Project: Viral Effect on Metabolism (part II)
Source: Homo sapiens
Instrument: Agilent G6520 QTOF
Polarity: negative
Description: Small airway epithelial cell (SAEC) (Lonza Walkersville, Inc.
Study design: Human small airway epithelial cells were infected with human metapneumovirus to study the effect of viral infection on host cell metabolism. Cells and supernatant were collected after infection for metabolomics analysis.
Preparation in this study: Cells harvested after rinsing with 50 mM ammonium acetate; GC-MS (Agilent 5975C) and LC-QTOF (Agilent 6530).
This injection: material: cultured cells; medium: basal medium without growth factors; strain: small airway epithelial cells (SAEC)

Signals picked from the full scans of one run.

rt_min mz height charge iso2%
12.67 114.927 1.8e3 - -
12.67 533.272 1.7e3 - -
12.67 192.904 1.6e3 - -
12.69 98.953 2.2e3 - -
12.69 486.255 1.9e3 - -
12.70 291.102 3.3e3 - -
12.70 248.050 2.1e3 - -
12.70 326.852 1.9e3 - -
12.72 511.304 3.0e3 - -
12.72 662.372 2.3e3 - -
12.72 583.354 2.1e3 - -
12.72 499.275 1.8e3 - -
12.72 317.097 1.7e3 - -
12.72 194.986 1.6e3 - -
12.72 430.247 1.6e3 - -
12.74 445.275 2.3e3 - -
12.74 591.334 2.1e3 - -
12.74 260.881 2.1e3 - -
12.74 361.190 1.8e3 - -
12.74 519.296 1.8e3 - -
12.74 419.236 1.7e3 - -
12.75 490.282 2.3e3 - -
12.75 364.237 2.1e3 - -
12.75 477.322 2.0e3 - -
12.75 485.266 1.8e3 - -
12.75 397.156 1.7e3 - -
12.77 375.185 2.3e3 - -
12.77 527.275 1.7e3 - -
12.77 621.351 1.7e3 - -
12.79 448.265 3.3e3 - -
12.79 471.263 2.9e3 - -
12.79 608.383 2.7e3 - -
12.79 269.045 1.7e3 - -
12.80 263.039 2.8e3 - -
12.80 347.212 2.4e3 - -
12.80 244.907 2.3e3 - -
12.82 132.937 3.7e3 - -
12.82 263.042 2.5e3 - -
12.82 255.025 2.5e3 - -
12.82 287.240 2.4e3 - -
12.82 334.145 2.2e3 - -
12.82 388.133 1.9e3 - -
12.82 318.147 1.6e3 - -
12.84 273.241 3.5e3 - -
12.84 460.302 2.8e3 - -
12.84 663.359 2.4e3 - -
12.84 381.186 1.9e3 - -
12.84 404.232 1.8e3 - -
12.84 286.047 1.6e3 - -
12.85 61.990 3.0e3 - -
12.85 365.228 2.8e3 - -
12.85 501.274 2.2e3 - -
12.85 339.033 2.1e3 - -
12.85 446.258 2.1e3 - -
12.85 397.151 1.8e3 - -
12.85 420.255 1.8e3 - -
12.87 463.290 3.9e3 - -
12.87 304.171 3.0e3 - -
12.87 418.253 2.8e3 - -
12.87 271.022 2.7e3 - -
12.87 276.224 2.4e3 - -
12.87 259.225 2.2e3 - -
12.87 232.921 1.7e3 - -
12.87 406.248 1.6e3 - -
12.87 311.179 1.6e3 - -
12.89 473.280 4.6e3 - -
12.89 476.330 3.9e3 - -
12.89 359.200 2.3e3 - -
12.89 565.315 1.6e3 - -
12.90 475.300 3.1e3 - -
12.90 391.247 3.0e3 - -
12.90 241.218 1.9e3 - -
12.90 263.105 1.9e3 - -
12.92 495.272 2.1e3 - -
12.92 253.217 1.8e3 - -
12.92 469.257 1.7e3 - -
12.92 337.228 1.7e3 - -
12.92 625.392 1.6e3 - -
12.92 281.249 1.6e3 - -
12.92 415.275 1.6e3 - -
12.94 583.346 1.8e3 - -
12.94 556.313 1.8e3 - -
12.94 257.044 1.6e3 - -
12.95 430.247 1.7e3 - -
12.97 505.274 2.1e3 - -
12.97 189.008 1.9e3 - -
12.97 502.342 1.8e3 - -
12.97 491.279 1.6e3 - -
12.99 169.987 4.4e3 - -
12.99 497.278 2.1e3 - -
12.99 241.219 1.8e3 - -
12.99 195.039 1.7e3 - -
12.99 388.138 1.7e3 - -
12.99 194.004 1.7e3 - -
13.00 209.981 1.8e3 - -
13.00 287.047 1.7e3 - -
13.04 339.028 2.9e3 - -
13.04 115.004 2.3e3 - -
13.05 317.041 4.0e3 - -
13.05 289.966 3.6e3 - -
13.05 323.047 2.7e3 - -
13.05 273.992 2.6e3 - -
13.05 305.941 1.8e3 - -
13.07 323.050 2.5e3 - -
13.09 204.004 2.6e3 - -
13.09 250.029 2.1e3 - -
13.10 522.067 4.6e3 1 -
13.10 228.047 2.0e3 - -
13.10 576.002 1.6e3 - -
13.12 560.024 3.9e3 1 -
13.12 538.040 3.8e3 1 -
13.12 528.078 2.4e3 - -
13.12 244.015 2.1e3 - -
13.12 566.035 1.8e3 - -
13.14 341.994 1.6e3 - -
13.15 853.117 4.2e3 1 -
13.15 202.004 3.8e3 - -
13.15 1038.124 1.8e3 1 -
13.15 594.326 1.7e3 - -
13.15 380.099 1.6e3 - -
13.17 869.092 4.2e3 1 19
13.19 239.969 1.7e3 - -
13.19 216.022 1.6e3 - -
13.20 202.050 2.1e3 - -
13.20 225.076 1.6e3 - -
13.22 578.008 4.8e3 1 16
13.25 684.082 3.1e3 1 -
13.25 195.035 1.7e3 - -
13.25 225.072 1.7e3 - -
13.27 722.041 1.7e3 - -
13.27 637.345 1.7e3 - -
13.30 463.288 3.3e3 - -
13.30 262.077 2.2e3 - -
13.32 461.289 4.6e3 - -
13.32 61.990 3.0e3 - -
13.32 517.285 2.7e3 - -
13.32 635.359 2.5e3 - -
13.32 583.357 1.8e3 - -
13.34 503.281 2.7e3 - -
13.34 391.249 2.5e3 - -
13.34 174.990 2.4e3 - -
13.34 502.253 1.9e3 - -
13.34 501.270 1.7e3 - -
13.34 505.275 1.5e3 - -
13.35 242.080 4.5e3 1 -
13.35 182.059 4.3e3 - -
13.35 381.184 2.1e3 - -
13.35 195.040 1.8e3 - -
13.35 661.367 1.6e3 - -
13.37 529.282 2.2e3 - -
13.37 167.033 1.8e3 - -
13.39 96.971 4.2e3 - -
13.39 244.059 3.5e3 - -
13.39 450.309 2.7e3 - -
13.39 513.291 2.3e3 - -
13.39 516.291 1.8e3 - -
13.39 406.247 1.8e3 - -
13.39 259.226 1.7e3 - -
13.39 390.135 1.6e3 - -
13.40 261.128 2.5e3 - -
13.40 530.301 1.8e3 - -
13.40 490.289 1.8e3 - -
13.42 488.283 3.3e3 - -
13.42 230.992 2.6e3 - -
13.42 78.960 2.5e3 - -
13.42 388.136 1.6e3 - -
13.42 287.225 1.6e3 - -
13.42 590.355 1.6e3 - -
13.44 271.026 2.9e3 - -
13.44 470.254 2.6e3 - -
13.44 444.247 1.9e3 - -
13.44 485.259 1.7e3 - -
13.44 325.188 1.7e3 - -
13.45 515.295 3.4e3 - -
13.47 297.203 3.2e3 - -
13.47 397.156 2.0e3 - -
13.47 511.290 1.7e3 - -
13.47 502.343 1.6e3 - -
13.49 156.948 2.3e3 - -
13.50 472.256 2.3e3 - -
13.57 286.049 1.7e3 - -
13.57 60.994 1.6e3 - -
13.59 255.026 3.1e3 - -
13.59 462.281 2.0e3 - -
13.59 245.111 1.6e3 - -
13.62 271.022 3.6e3 - -
13.64 275.106 2.7e3 - -
13.64 404.231 1.8e3 - -
13.64 254.025 1.8e3 - -
13.65 377.189 1.8e3 - -
13.65 430.248 1.7e3 - -
13.65 420.254 1.6e3 - -
13.67 174.959 2.4e3 - -
13.67 502.349 1.6e3 - -
13.69 220.888 4.4e3 - -
13.69 271.082 2.5e3 - -
13.69 511.279 2.1e3 1 -
13.69 591.336 2.1e3 - -
13.70 365.229 3.1e3 - -
13.70 474.272 2.3e3 - -
13.70 446.257 1.6e3 - -
13.72 444.244 1.7e3 - -
13.72 244.907 1.7e3 - -
13.72 406.247 1.6e3 - -
13.74 663.360 2.0e3 1 -
13.74 485.256 1.7e3 - -
13.75 225.076 2.0e3 - -
13.75 446.261 1.9e3 - -
13.75 543.299 1.7e3 - -
13.79 277.057 1.9e3 - -
13.82 269.045 1.8e3 - -
13.82 248.058 1.6e3 - -
13.84 291.103 3.2e3 - -
13.84 418.254 2.6e3 - -
13.84 230.995 2.3e3 - -
13.85 271.022 3.4e3 - -
13.85 274.054 2.6e3 - -
13.85 287.230 1.7e3 - -
13.87 313.079 2.0e3 - -
13.89 221.031 3.8e3 - -
13.89 477.323 2.0e3 - -
13.90 297.108 3.4e3 - -
13.90 637.349 2.1e3 - -
13.92 365.110 2.2e3 - -
13.92 339.034 2.2e3 - -
13.94 471.264 2.4e3 - -
13.94 334.146 2.2e3 - -
13.94 365.113 2.2e3 - -
13.94 309.083 2.0e3 - -
13.95 448.269 3.3e3 - -
13.95 513.286 2.5e3 - -
13.95 180.994 2.4e3 - -
13.95 262.076 2.2e3 - -
13.95 446.265 1.9e3 - -
13.95 533.263 1.7e3 - -
13.95 477.316 1.6e3 - -
13.97 120.036 2.8e3 - -
13.97 263.104 2.2e3 - -
13.99 460.304 2.5e3 - -
13.99 511.287 2.1e3 - -
13.99 540.313 2.1e3 - -
13.99 296.087 2.0e3 - -
13.99 444.249 1.7e3 - -
14.00 489.283 4.7e3 1 -
14.00 414.254 3.0e3 - -
14.00 215.037 1.9e3 - -
14.02 202.055 4.5e3 1 -
14.02 267.147 2.9e3 - -
14.02 277.059 2.1e3 - -
14.02 295.183 1.7e3 - -
14.04 263.039 3.0e3 - -
14.04 530.301 1.6e3 - -
14.04 225.072 1.6e3 - -
14.05 156.951 2.9e3 - -
14.05 495.272 2.0e3 - -
14.07 263.038 3.2e3 - -
14.07 450.312 2.4e3 - -
14.07 462.285 2.0e3 - -
14.07 603.346 1.8e3 - -
14.07 392.244 1.7e3 - -
14.09 432.266 3.4e3 - -
14.09 475.297 3.0e3 - -
14.09 491.276 1.8e3 - -
14.10 514.301 5.1e3 - -
14.10 275.108 3.1e3 - -
14.10 289.115 2.6e3 - -
14.10 608.384 2.4e3 - -
14.10 318.149 2.0e3 - -
14.10 419.255 1.7e3 - -
14.12 309.079 1.8e3 - -
14.12 538.322 1.7e3 - -
14.12 369.101 1.6e3 - -
14.14 347.212 2.5e3 - -
14.14 583.355 2.0e3 - -
14.15 325.021 2.4e3 - -
14.17 446.257 1.9e3 - -
14.17 263.108 1.7e3 - -
14.19 621.355 1.9e3 - -
14.19 490.289 1.7e3 - -
14.20 297.202 2.9e3 - -
14.20 592.328 1.9e3 - -
14.20 269.046 1.8e3 - -
14.20 377.194 1.7e3 - -
14.20 600.377 1.6e3 - -
14.22 271.026 3.7e3 - -
14.22 474.279 2.2e3 - -
14.24 445.280 2.0e3 - -
14.24 406.248 1.7e3 - -
14.24 446.261 1.7e3 - -
14.25 220.066 3.1e3 - -
14.25 517.285 2.3e3 - -
14.25 351.096 2.2e3 - -
14.25 286.049 2.0e3 - -
14.27 624.405 1.9e3 - -
14.27 662.372 1.8e3 - -
14.29 287.229 2.0e3 - -
14.29 625.397 1.9e3 - -
14.29 477.321 1.8e3 - -
14.29 563.353 1.8e3 - -
14.29 491.281 1.7e3 - -
14.29 499.282 1.7e3 - -
14.29 415.274 1.6e3 - -
14.32 192.904 1.7e3 - -
14.34 497.276 2.5e3 - -
14.34 334.146 2.2e3 - -
14.34 531.283 1.6e3 - -
14.35 304.171 3.1e3 - -
14.35 457.284 1.6e3 - -
14.37 391.248 3.0e3 - -
14.37 271.080 2.5e3 - -
14.40 277.057 2.1e3 - -
14.40 194.983 1.6e3 - -
14.42 475.300 3.3e3 - -
14.42 513.291 2.3e3 - -
14.44 463.294 3.3e3 - -
14.45 460.304 2.5e3 - -
14.45 511.283 2.2e3 - -
14.45 330.983 2.2e3 - -
14.45 637.353 1.7e3 - -
14.47 365.228 2.9e3 - -
14.47 445.287 2.3e3 - -
14.47 271.083 2.2e3 - -
14.49 417.270 3.2e3 - -
14.49 263.039 2.9e3 - -
14.49 446.259 1.9e3 - -
14.50 225.077 1.9e3 - -
14.50 325.189 1.6e3 - -
14.50 287.230 1.6e3 - -
14.52 305.068 2.7e3 - -
14.52 339.033 2.1e3 - -
14.52 462.283 1.9e3 - -
14.52 503.282 1.8e3 - -
14.52 377.188 1.6e3 - -
14.52 392.242 1.6e3 - -
14.54 471.269 2.3e3 - -
14.55 325.023 2.7e3 - -
14.55 156.953 2.5e3 - -
14.57 174.060 3.4e3 - -
14.57 445.279 2.1e3 - -
14.59 225.073 1.8e3 - -
14.60 235.045 3.0e3 - -
14.62 335.068 3.0e3 - -
14.64 230.989 1.9e3 - -
14.67 304.056 1.7e3 - -
14.69 387.997 5.1e3 - -
14.69 711.051 3.3e3 1 30
14.69 145.062 3.1e3 - -
14.69 153.067 2.5e3 - -
14.69 262.082 2.5e3 - -
14.69 198.089 2.5e3 - -
14.69 368.014 2.3e3 - -
14.69 143.108 2.2e3 - -
14.69 717.060 2.0e3 - -
14.69 146.049 2.0e3 - -
14.70 210.089 3.5e3 - -
14.70 238.083 3.2e3 - -
14.70 155.084 2.7e3 - -
14.70 141.067 2.3e3 - -
14.70 127.053 1.8e3 - -
14.70 1018.135 1.6e3 - -
14.72 260.089 4.7e3 - -
14.72 160.008 4.5e3 - -
14.72 381.988 4.2e3 - -
14.72 1002.162 3.4e3 1 34
14.72 689.068 3.2e3 - -
14.72 242.079 2.6e3 - -
14.72 986.187 2.5e3 1 32
14.72 179.047 2.4e3 - -
14.72 185.059 2.1e3 - -
14.72 184.110 2.1e3 - -
14.72 310.069 1.9e3 - -
14.72 572.234 1.8e3 - -
14.72 1024.141 1.6e3 1 -
14.74 613.159 4.5e3 1 -
14.74 964.206 3.1e3 1 47
14.74 982.166 1.8e3 - -
14.74 156.949 1.8e3 - -
14.75 181.062 2.8e3 - -
14.75 197.055 2.3e3 - -
14.75 167.048 2.1e3 - -
14.77 403.972 2.4e3 - -
14.77 367.019 2.3e3 - -
14.77 680.107 1.7e3 - -
14.79 410.049 1.8e3 - -
14.80 146.046 2.1e3 - -
14.82 372.022 3.5e3 - -
14.82 195.036 2.2e3 - -
14.82 388.981 2.0e3 - -
14.87 271.080 2.4e3 - -
14.87 261.124 1.9e3 - -
14.89 267.147 2.8e3 - -
14.90 513.281 2.1e3 - -
14.90 263.105 1.8e3 - -
14.90 444.250 1.7e3 - -
14.92 286.047 2.2e3 - -
14.94 291.107 2.4e3 - -
14.97 379.095 3.0e3 - -
14.97 609.359 2.1e3 - -
14.97 351.089 2.1e3 - -
14.97 277.056 1.5e3 - -
